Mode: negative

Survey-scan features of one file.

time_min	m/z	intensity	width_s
4.98	580.005	1.2e1	4
4.99	526.010	5.6e1	3
4.99	134.023	3.7e1	3
4.99	814.993	2.0e1	4
4.99	307.169	1.6e1	6
5.00	401.130	7.1e1	3
5.00	455.042	4.7e1	5
5.00	143.956	4.1e1	5
5.00	831.992	2.6e1	8
5.00	180.080	2.3e1	4
5.01	1179.306	3.8e1	6
5.01	711.160	3.6e1	5
5.01	753.231	3.4e1	7
5.01	433.124	1.4e1	3
5.01	765.084	8.2e0	4
5.01	445.126	3.7e1	4
5.01	342.123	2.2e1	4
5.02	729.241	2.6e1	6
5.04	494.084	5.3e1	3
5.04	743.237	9.1e0	5
5.05	389.132	4.9e1	3
5.06	577.150	3.1e1	5
5.06	754.273	1.2e1	5
5.06	448.109	1.2e1	4
5.06	100.932	1.0e1	6
5.07	753.239	4.1e1	4
5.07	103.921	1.7e1	4
5.07	719.250	8.1e0	4
5.08	164.050	3.2e1	4
5.08	146.946	1.5e1	7
5.08	390.144	1.5e1	3
5.08	134.992	1.2e1	4
5.09	389.126	5.9e1	4
5.09	763.280	2.6e1	3
5.09	517.137	1.9e1	10
5.09	733.042	1.4e1	3
5.10	808.265	1.9e1	5
5.10	443.169	1.7e1	3
5.10	193.055	1.1e1	4
5.11	207.033	3.6e1	3
